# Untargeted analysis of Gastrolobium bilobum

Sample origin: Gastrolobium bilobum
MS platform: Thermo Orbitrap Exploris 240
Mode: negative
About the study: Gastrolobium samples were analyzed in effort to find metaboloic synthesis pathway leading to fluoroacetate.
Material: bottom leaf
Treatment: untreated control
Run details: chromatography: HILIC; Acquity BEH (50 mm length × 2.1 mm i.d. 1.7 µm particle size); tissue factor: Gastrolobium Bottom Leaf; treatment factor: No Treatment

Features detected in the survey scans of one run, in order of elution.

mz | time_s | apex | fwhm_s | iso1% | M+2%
194.9886 | 108 | 9.1e4 | 3 | - | -
66.0098 | 108 | 8.7e4 | 1 | - | -
166.9937 | 108 | 7.1e4 | 11 | - | -
386.8413 | 108 | 4.8e4 | 1 | - | -
187.0379 | 108 | 4.0e5 | 1 | - | -
151.0612 | 108 | 3.3e5 | 1 | - | -
410.8649 | 108 | 1.7e5 | 5 | - | -
189.0349 | 108 | 1.6e5 | 1 | - | -
265.0541 | 108 | 1.2e5 | 1 | - | -
286.9509 | 108 | 9.7e4 | 3 | - | -
285.9086 | 108 | 8.2e4 | 7 | - | -
478.8521 | 108 | 7.1e4 | 7 | - | -
196.9943 | 108 | 6.4e4 | 7 | - | -
232.7638 | 108 | 5.7e4 | 2 | - | -
443.1196 | 108 | 2.6e5 | 1 | 29 | -
102.9568 | 108 | 1.7e5 | 6 | - | -
306.9193 | 108 | 4.8e4 | 2 | - | -
384.8620 | 108 | 5.2e4 | 2 | - | -
220.0826 | 108 | 4.2e5 | 1 | 10 | -
210.9314 | 108 | 1.3e5 | 5 | - | -
192.9287 | 108 | 7.3e4 | 6 | - | -
212.0201 | 108 | 6.3e4 | 1 | - | -
310.1145 | 108 | 5.2e4 | 1 | - | -
384.0725 | 109 | 1.0e5 | 1 | - | -
354.1407 | 109 | 7.6e4 | 1 | - | -
146.0347 | 109 | 6.3e4 | 3 | - | -
145.0507 | 109 | 5.3e4 | 5 | - | -
241.0466 | 109 | 4.6e5 | 1 | - | -
305.0127 | 109 | 2.3e5 | 2 | - | -
229.9372 | 109 | 2.0e5 | 3 | - | -
503.0782 | 109 | 1.1e5 | 1 | - | -
550.1415 | 109 | 1.0e5 | 1 | - | -
366.0961 | 109 | 7.4e4 | 1 | - | -
288.9464 | 109 | 6.4e4 | 1 | - | -
444.9728 | 109 | 4.9e4 | 5 | - | -
187.9418 | 109 | 4.8e5 | 2 | - | -
435.0908 | 109 | 4.5e5 | 1 | 18 | -
232.9319 | 109 | 4.4e5 | 2 | - | -
212.9792 | 109 | 2.8e5 | 9 | - | -
254.0154 | 109 | 1.2e5 | 2 | - | -
233.9299 | 109 | 1.2e5 | 3 | - | -
210.9693 | 109 | 1.1e5 | 3 | - | -
513.0336 | 109 | 1.0e5 | 2 | - | -
601.1383 | 109 | 7.5e4 | 1 | - | -
571.0658 | 109 | 7.2e4 | 1 | - | -
519.0524 | 109 | 6.9e4 | 1 | - | -
335.8910 | 109 | 6.8e4 | 6 | - | -
451.0652 | 109 | 6.7e4 | 1 | - | -
273.8912 | 109 | 5.9e4 | 5 | - | -
260.9661 | 109 | 5.3e4 | 1 | - | -
226.9964 | 109 | 4.7e5 | 2 | 6 | -
330.1195 | 109 | 1.9e5 | 1 | - | -
523.1224 | 109 | 1.8e5 | 1 | 25 | 32
208.9858 | 109 | 1.4e5 | 5 | - | -
355.1249 | 109 | 6.8e4 | 2 | - | -
236.0049 | 109 | 6.4e4 | 3 | - | -
393.1153 | 109 | 5.7e4 | 1 | - | -
533.1511 | 109 | 2.8e5 | 2 | 31 | -
227.0599 | 109 | 8.9e4 | 1 | - | -
112.9911 | 109 | 6.3e4 | 1 | - | -
200.9529 | 109 | 6.0e4 | 6 | - | -
68.9957 | 109 | 3.3e5 | 9 | - | -
399.0996 | 109 | 8.3e4 | 1 | - | -
181.0718 | 109 | 7.4e4 | 1 | - | -
163.0612 | 109 | 1.6e5 | 1 | - | -
129.0193 | 109 | 1.3e5 | 2 | - | -
497.0703 | 109 | 9.4e4 | 2 | - | -
171.0297 | 109 | 5.1e4 | 1 | - | -
481.0963 | 110 | 5.6e5 | 1 | 23 | -
142.9818 | 110 | 2.6e5 | 5 | - | -
173.0091 | 110 | 2.2e5 | 3 | - | -
182.0459 | 110 | 1.5e5 | 1 | - | -
99.0088 | 110 | 1.4e5 | 2 | - | -
174.9538 | 110 | 1.1e5 | 5 | - | -
233.9361 | 110 | 9.2e4 | 2 | - | -
142.9986 | 110 | 5.8e4 | 3 | - | -
471.0676 | 110 | 5.5e4 | 2 | - | -
168.9810 | 110 | 5.1e4 | 1 | - | -
318.9798 | 110 | 2.9e5 | 9 | - | -
188.0564 | 110 | 1.2e5 | 2 | - | -
237.0252 | 110 | 1.1e5 | 3 | - | -
144.9918 | 110 | 1.0e5 | 6 | - | -
175.0612 | 110 | 7.4e4 | 3 | - | -
227.0538 | 110 | 6.8e4 | 2 | - | -
177.9031 | 110 | 4.7e4 | 6 | - | -
174.0772 | 110 | 1.9e5 | 2 | - | -
299.0773 | 110 | 1.2e5 | 1 | - | -
549.0840 | 110 | 1.2e5 | 1 | - | -
335.0541 | 110 | 1.0e5 | 2 | - | -
220.9596 | 110 | 9.2e4 | 7 | - | -
176.9493 | 110 | 8.1e4 | 3 | - | -
251.0205 | 110 | 5.3e4 | 5 | - | -
362.0733 | 110 | 4.9e4 | 1 | - | -
345.0828 | 110 | 3.1e5 | 2 | 22 | -
111.0200 | 110 | 2.3e5 | 1 | - | -
367.0645 | 110 | 5.4e4 | 1 | - | -
173.9575 | 110 | 7.7e4 | 3 | - | -
236.8305 | 110 | 7.2e4 | 12 | - | -
222.0984 | 110 | 5.9e4 | 1 | - | -
268.1037 | 110 | 5.6e4 | 1 | - | -
223.0646 | 110 | 4.9e4 | 1 | - | -
401.1669 | 110 | 4.8e4 | 1 | - | -
330.1043 | 110 | 6.1e5 | 1 | - | -
355.1036 | 110 | 3.6e5 | 1 | 16 | -
299.0885 | 110 | 3.5e5 | 1 | 11 | -
219.0147 | 110 | 2.3e5 | 17 | - | -
296.9815 | 110 | 1.6e5 | 11 | - | -
219.0776 | 110 | 1.2e5 | 1 | - | -
431.0981 | 110 | 8.8e4 | 1 | - | -
289.0597 | 110 | 7.4e4 | 1 | - | -
267.1086 | 110 | 1.1e5 | 1 | - | -
210.9833 | 110 | 8.9e4 | 8 | - | -
423.0909 | 110 | 8.0e4 | 1 | - | -
337.0754 | 111 | 1.1e5 | 1 | - | -
269.0878 | 111 | 5.7e5 | 1 | 13 | -
218.9634 | 111 | 5.4e5 | 8 | - | -
331.0802 | 111 | 5.3e5 | 1 | 13 | 31
409.0964 | 111 | 3.8e5 | 1 | 23 | -
295.1034 | 111 | 3.5e5 | 1 | 11 | -
358.0992 | 111 | 3.4e5 | 1 | 17 | -
259.0590 | 111 | 2.0e5 | 1 | - | -
221.0666 | 111 | 7.6e4 | 1 | - | -
261.0561 | 111 | 6.7e4 | 1 | - | -
248.8871 | 111 | 5.3e4 | 4 | - | -
325.0931 | 111 | 2.0e5 | 1 | - | -
255.0722 | 111 | 1.8e5 | 3 | - | -
329.0881 | 111 | 1.3e5 | 1 | - | -
294.9822 | 111 | 5.2e4 | 9 | - | -
267.0721 | 111 | 4.9e4 | 2 | - | -
287.0021 | 111 | 4.7e4 | 10 | - | -
375.0934 | 111 | 1.2e5 | 1 | - | -
123.9021 | 111 | 1.0e5 | 12 | - | -
397.0753 | 111 | 5.6e4 | 1 | - | -
98.9719 | 111 | 2.4e5 | 10 | - | -
207.0663 | 111 | 1.4e5 | 1 | - | -
178.8153 | 111 | 4.8e4 | 4 | - | -
75.0087 | 111 | 3.6e5 | 8 | - | -
192.8406 | 111 | 5.1e4 | 21 | - | -
383.0598 | 111 | 2.6e5 | 1 | - | -
197.9632 | 111 | 1.4e5 | 3 | - | -
451.0471 | 111 | 8.9e4 | 1 | - | -
472.8337 | 111 | 7.7e4 | 4 | - | -
317.1011 | 111 | 5.7e4 | 1 | - | -
366.1196 | 111 | 5.4e4 | 1 | - | -
234.7614 | 111 | 5.1e4 | 3 | - | -
227.0774 | 111 | 4.8e4 | 1 | - | -
332.9219 | 112 | 2.1e5 | 5 | - | -
232.9246 | 112 | 6.7e4 | 6 | - | -
400.0499 | 112 | 5.7e4 | 1 | - | -
327.1298 | 112 | 2.4e5 | 2 | - | -
157.8720 | 112 | 1.2e5 | 5 | - | -
238.9317 | 112 | 1.0e5 | 4 | - | -
181.0718 | 112 | 1.0e5 | 1 | - | -
232.7640 | 112 | 7.0e4 | 3 | - | -
219.9629 | 112 | 6.6e4 | 8 | - | -
236.0889 | 112 | 6.4e4 | 1 | - | -
326.9034 | 112 | 4.8e5 | 5 | - | -
316.8746 | 112 | 8.0e4 | 5 | - | -
188.9332 | 112 | 7.0e4 | 3 | - | -
243.0552 | 112 | 6.4e4 | 5 | - | -
160.0615 | 112 | 5.2e4 | 1 | - | -
88.0040 | 112 | 4.9e4 | 7 | - | -
396.0325 | 112 | 1.8e5 | 1 | - | -
464.0199 | 112 | 6.6e4 | 1 | - | -
371.1196 | 112 | 5.1e4 | 2 | - | -
182.9807 | 112 | 4.9e4 | 2 | - | -
367.9065 | 112 | 9.0e4 | 4 | - | -
57.9757 | 112 | 7.7e4 | 8 | - | -
244.9854 | 112 | 1.6e5 | 11 | - | -
226.8012 | 112 | 1.1e5 | 5 | - | -
227.0567 | 112 | 8.4e4 | 4 | - | -
129.9758 | 112 | 2.4e5 | 4 | - | -
295.0536 | 112 | 5.2e4 | 2 | - | -
182.9780 | 113 | 8.3e4 | 3 | - | -
242.9435 | 113 | 5.6e4 | 4 | - | -
324.9082 | 113 | 5.2e4 | 5 | - | -
322.8929 | 113 | 5.1e4 | 3 | - | -
385.1138 | 113 | 1.6e5 | 1 | - | -
112.9804 | 113 | 8.7e4 | 6 | - | -
174.9556 | 113 | 6.4e4 | 2 | - | -
159.8693 | 113 | 6.1e4 | 1 | - | -
112.9993 | 113 | 9.3e4 | 8 | - | -
256.9581 | 113 | 5.7e4 | 1 | - | -
144.9774 | 113 | 3.4e5 | 9 | - | -
384.8621 | 113 | 8.1e4 | 4 | - | -
204.0855 | 113 | 6.4e4 | 9 | - | -
396.8921 | 113 | 6.3e4 | 4 | - | -
212.8819 | 113 | 5.8e4 | 3 | - | -
272.0625 | 113 | 5.5e4 | 2 | - | -
157.0619 | 113 | 1.5e5 | 1 | - | -
530.8656 | 113 | 1.0e5 | 2 | - | -
254.9604 | 113 | 6.0e4 | 1 | - | -
343.0459 | 113 | 4.0e5 | 4 | - | -
258.9158 | 113 | 3.6e5 | 8 | - | -
299.9192 | 113 | 1.5e5 | 8 | - | -
363.9731 | 113 | 1.1e5 | 3 | - | -
210.8840 | 113 | 6.9e4 | 5 | - | -
392.8954 | 113 | 5.4e4 | 4 | - | -
118.9926 | 114 | 5.9e5 | 10 | - | -
146.9386 | 114 | 2.8e5 | 11 | - | -
